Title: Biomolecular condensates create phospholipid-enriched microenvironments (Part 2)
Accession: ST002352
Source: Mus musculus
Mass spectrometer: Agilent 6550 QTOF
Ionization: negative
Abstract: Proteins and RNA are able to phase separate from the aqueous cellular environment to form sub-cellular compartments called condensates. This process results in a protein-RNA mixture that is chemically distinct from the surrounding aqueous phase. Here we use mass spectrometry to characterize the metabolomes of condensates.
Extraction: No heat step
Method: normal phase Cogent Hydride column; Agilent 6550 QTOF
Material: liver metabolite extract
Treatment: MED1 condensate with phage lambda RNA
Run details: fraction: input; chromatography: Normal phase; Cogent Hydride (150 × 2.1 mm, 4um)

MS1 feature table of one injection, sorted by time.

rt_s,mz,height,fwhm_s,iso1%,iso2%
1370,261.919,1.0e4,69,-,-
1371,248.939,3.0e4,125,-,-
1371,275.936,2.6e4,126,-,-
1371,339.899,1.7e4,80,-,-
1371,605.348,1.6e4,66,-,-
1371,575.874,1.5e4,74,-,-
1371,768.812,1.4e4,70,-,-
1371,418.878,1.4e4,65,-,-
1371,434.889,1.2e4,64,-,-
1371,606.347,1.1e4,46,-,-
1372,427.883,2.2e4,81,66,-
1372,427.383,2.1e4,82,-,-
1372,479.370,1.8e4,68,-,-
1372,395.871,1.7e4,17,-,-
1372,531.860,1.3e4,63,-,-
1373,440.382,1.7e4,75,-,-
1373,491.870,1.2e4,55,-,-
1373,376.395,1.2e4,41,-,-
1373,450.385,9.7e3,20,-,-
1373,634.842,7.6e3,23,-,-
1373,539.863,7.6e3,13,-,-
1374,499.895,4.2e4,127,-,-
1374,796.803,3.3e4,105,62,41
1374,453.892,3.2e4,117,-,-
1374,795.805,3.1e4,112,-,-
1374,376.910,2.9e4,118,30,-
1374,563.858,2.7e4,98,-,-
1374,706.843,2.2e4,96,-,-
1374,770.807,2.1e4,71,-,-
1374,591.852,2.1e4,77,-,-
1374,769.809,1.9e4,76,-,-
1374,392.929,1.9e4,98,-,-
1374,488.876,1.6e4,63,-,-
1374,449.387,1.6e4,64,-,-
1374,814.810,1.3e4,69,-,-
1374,478.872,1.2e4,64,-,-
1374,405.381,1.0e4,32,-,-
1374,582.849,1.0e4,29,-,-
1374,673.824,9.9e3,36,-,-
1374,289.257,9.2e3,10,-,-
